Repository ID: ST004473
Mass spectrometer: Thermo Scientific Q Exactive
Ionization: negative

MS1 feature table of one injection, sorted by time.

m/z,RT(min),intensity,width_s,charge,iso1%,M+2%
387.266,17.18,1.1e6,9,-,-,-
914.985,17.18,4.9e5,4,-,-,-
389.006,17.18,4.3e5,5,-,-,-
561.975,17.18,3.7e5,3,-,-,-
643.979,17.18,2.8e5,1,-,-,-
511.027,17.18,2.5e5,12,-,-,-
604.476,17.18,2.5e5,4,-,-,-
729.975,17.18,2.3e5,3,-,-,-
616.997,17.18,4.7e5,4,-,-,-
747.488,17.18,3.1e5,2,-,-,-
797.542,17.18,2.8e5,2,-,-,-
652.961,17.18,2.7e5,3,-,-,-
676.993,17.19,3.5e5,4,-,-,-
171.028,17.19,2.3e5,2,-,-,-
551.441,17.19,2.3e5,8,-,-,-
631.968,17.19,2.3e5,2,-,-,-
106.041,17.19,1.5e6,2,-,-,-
304.859,17.19,8.6e5,3,-,-,-
305.230,17.19,7.1e5,3,-,-,-
592.979,17.19,4.2e5,2,-,-,-
345.220,17.19,3.0e5,4,-,-,-
509.967,17.19,2.2e5,2,-,-,-
636.043,17.19,2.0e5,8,-,-,-
222.918,17.20,1.1e6,3,-,-,-
223.149,17.20,8.2e5,3,-,-,-
386.792,17.20,5.1e5,3,-,-,-
546.474,17.20,3.1e5,4,-,-,-
934.953,17.20,3.0e5,2,-,-,-
181.086,17.20,2.9e5,7,-,-,-
833.979,17.20,2.8e5,2,-,-,-
198.976,17.20,4.4e5,6,-,-,-
469.350,17.21,5.1e5,8,-,-,-
804.464,17.21,3.0e5,3,-,-,-
97.027,17.21,2.9e5,2,-,-,-
882.474,17.21,2.6e5,3,-,-,-
263.148,17.21,2.9e5,6,-,-,-
89.024,17.22,1.2e6,42,-,-,-
78.959,17.23,1.1e6,8,-,-,-
944.007,17.23,4.4e5,4,-,-,-
763.963,17.23,3.3e5,7,-,-,-
688.975,17.23,3.2e5,2,-,-,-
583.983,17.23,3.0e5,2,-,-,-
124.002,17.23,2.5e5,2,-,-,-
778.936,17.23,2.4e5,2,-,-,-
512.958,17.23,1.9e5,2,-,-,-
586.975,17.23,1.2e6,19,-,-,-
140.889,17.23,1.1e6,6,-,-,-
222.893,17.23,9.4e5,5,-,-,-
304.820,17.23,7.9e5,5,-,-,-
554.015,17.23,5.4e5,14,-,-,-
616.997,17.23,5.1e5,2,-,-,-
386.736,17.23,4.3e5,7,-,-,-
602.977,17.23,4.1e5,2,-,-,-
551.976,17.23,3.3e5,3,-,-,-
612.002,17.23,3.2e5,3,-,-,-
605.016,17.23,3.2e5,2,-,-,-
693.963,17.23,2.9e5,4,-,-,-
920.045,17.23,2.8e5,4,-,-,-
885.966,17.24,5.7e5,2,-,-,-
562.972,17.24,5.6e5,4,-,-,-
862.505,17.24,5.4e5,3,-,-,-
455.014,17.24,5.0e5,4,-,-,-
362.982,17.24,4.5e5,4,-,-,-
659.002,17.24,4.0e5,3,-,-,-
513.489,17.24,3.7e5,2,-,-,-
472.037,17.24,3.6e5,2,-,-,-
563.515,17.24,3.5e5,4,-,-,-
756.981,17.24,3.3e5,3,-,-,-
633.979,17.24,3.1e5,2,-,-,-
451.989,17.24,2.9e5,2,-,-,-
443.997,17.24,2.9e5,3,-,-,-
886.466,17.24,2.7e5,2,-,-,-
788.991,17.24,2.5e5,3,-,-,-
668.977,17.24,1.5e6,25,-,-,-
632.952,17.24,6.0e5,27,-,-,-
521.970,17.24,5.6e5,1,-,-,-
685.977,17.24,4.7e5,4,-,-,-
759.469,17.24,3.9e5,3,-,-,-
636.018,17.24,3.2e5,4,-,-,-
142.321,17.24,2.5e5,3,-,-,-
750.981,17.25,1.3e6,22,2,60,-
386.784,17.25,1.3e6,11,1,7,-
710.481,17.25,8.2e5,4,-,-,-
644.975,17.25,6.4e5,10,-,-,-
840.970,17.25,4.2e5,3,-,-,-
878.962,17.25,4.0e5,2,-,-,-
631.969,17.25,3.5e5,2,-,-,-
673.974,17.25,3.2e5,8,-,-,-
520.974,17.25,2.7e5,6,-,-,-
845.465,17.25,2.4e5,5,2,147,-
820.964,17.25,2.0e5,2,-,-,-
792.483,17.25,7.0e5,2,-,-,-
803.963,17.25,5.5e5,8,-,-,-
554.991,17.25,4.0e5,5,-,-,-
650.988,17.25,3.3e5,3,-,-,-
767.983,17.25,3.1e5,5,-,-,-
550.622,17.25,3.0e5,9,-,-,-
829.490,17.25,2.8e5,2,-,-,-
805.029,17.25,2.8e5,3,-,-,-
911.494,17.25,2.6e5,3,-,-,-
844.964,17.26,1.2e6,21,1,29,-
692.974,17.26,6.9e5,27,-,-,-
280.979,17.26,5.9e5,31,-,-,-
444.986,17.26,4.1e5,2,-,-,-
204.971,17.26,2.7e5,7,-,-,-
927.967,17.26,2.7e5,6,-,-,-
344.812,17.26,2.6e5,11,-,-,-
615.956,17.26,2.6e5,5,-,-,-
347.021,17.26,6.2e5,14,-,-,-
387.315,17.26,4.4e5,1,-,-,-
142.075,17.26,4.0e5,6,-,-,-
106.041,17.27,9.2e5,2,-,-,-
860.996,17.27,5.2e5,10,-,-,-
956.488,17.27,3.2e5,5,-,-,-
124.002,17.27,2.1e5,6,-,-,-
223.148,17.27,9.0e5,6,-,-,-
603.973,17.27,5.3e5,4,-,-,-
554.491,17.27,3.2e5,4,-,-,-
712.965,17.27,3.1e5,5,-,-,-
851.025,17.27,2.9e5,6,-,-,-
635.992,17.28,6.0e5,6,-,-,-
792.983,17.28,4.0e5,2,-,-,-
616.998,17.28,4.0e5,5,-,-,-
534.981,17.28,3.3e5,4,-,-,-
781.004,17.28,3.1e5,2,-,-,-
674.949,17.28,3.0e5,4,-,-,-
512.986,17.28,9.2e5,21,2,38,-
210.000,17.28,3.1e5,5,-,-,-
725.952,17.28,2.4e5,2,-,-,-
583.482,17.29,5.0e5,2,-,-,-
904.984,17.29,4.3e5,5,-,-,-
509.988,17.29,3.9e5,3,-,-,-
665.986,17.29,3.2e5,2,-,-,-
522.012,17.29,2.8e5,6,-,-,-
142.322,17.29,2.3e5,4,-,-,-
688.975,17.29,2.2e5,9,-,-,-
222.892,17.29,8.4e5,3,-,-,-
304.817,17.29,7.2e5,2,-,-,-
570.987,17.29,3.3e5,6,-,-,-
669.979,17.29,3.2e5,4,-,-,-
548.957,17.29,2.5e5,3,-,-,-
98.975,17.29,2.4e5,4,-,-,-
276.950,17.29,2.3e5,11,-,-,-
78.959,17.30,9.8e5,5,-,-,-
776.509,17.30,3.3e5,2,-,-,-
920.546,17.30,2.7e5,2,-,-,-
729.975,17.30,2.0e5,5,-,-,-
127.997,17.30,1.4e6,55,-,-,-
468.707,17.30,6.0e5,11,-,-,-
891.527,17.30,5.6e5,2,-,-,-
630.960,17.30,3.0e5,2,-,-,-
975.953,17.30,2.7e5,3,-,-,-
636.995,17.30,2.6e5,4,-,-,-
606.943,17.30,2.6e5,5,-,-,-
829.991,17.30,2.3e5,6,-,-,-
223.146,17.31,8.5e5,2,-,-,-
387.321,17.32,4.9e5,4,-,-,-
157.123,17.32,3.1e5,2,-,-,-
728.022,17.32,3.0e5,3,-,-,-
706.984,17.32,2.9e5,7,-,-,-
172.958,17.32,2.8e5,2,-,-,-
636.466,17.32,2.3e5,2,-,-,-
794.966,17.32,1.9e5,8,-,-,-
471.009,17.32,9.9e5,48,-,-,-
82.003,17.32,6.3e5,2,-,-,-
115.076,17.32,3.4e5,2,-,-,-
635.964,17.32,7.5e5,3,-,-,-
669.479,17.32,6.8e5,8,-,-,-
592.029,17.32,4.4e5,2,-,-,-
726.979,17.32,4.1e5,5,-,-,-
942.941,17.32,4.1e5,3,-,-,-
800.969,17.32,3.5e5,2,-,-,-
893.953,17.32,3.3e5,2,-,-,-
713.970,17.32,3.0e5,2,-,-,-
763.463,17.32,2.8e5,3,-,-,-
529.986,17.32,2.6e5,3,-,-,-
534.493,17.33,8.5e5,15,-,-,-
621.009,17.33,2.8e5,4,-,-,-
896.020,17.33,2.7e5,2,-,-,-
686.478,17.33,2.6e5,2,-,-,-
156.929,17.33,2.5e5,5,-,-,-
942.996,17.34,3.0e5,6,-,-,-
693.964,17.34,2.8e5,3,-,-,-
283.962,17.34,2.6e5,5,-,-,-
776.511,17.34,4.8e5,1,-,-,-
695.006,17.34,3.4e5,2,-,-,-
463.969,17.34,2.6e5,3,-,-,-
140.888,17.35,1.0e6,2,-,-,-
799.047,17.35,4.6e5,5,-,-,-
365.964,17.35,4.3e5,3,-,-,-
73.029,17.35,4.2e5,6,-,-,-
222.892,17.35,9.3e5,5,-,-,-
304.818,17.35,7.7e5,5,-,-,-
833.484,17.35,5.9e5,4,-,-,-
735.507,17.35,4.7e5,3,-,-,-
386.733,17.35,4.6e5,5,-,-,-
373.011,17.36,7.4e5,48,-,-,-
881.972,17.36,5.6e5,5,-,-,-
665.985,17.36,4.8e5,2,-,-,-
592.974,17.36,3.3e5,2,-,-,-
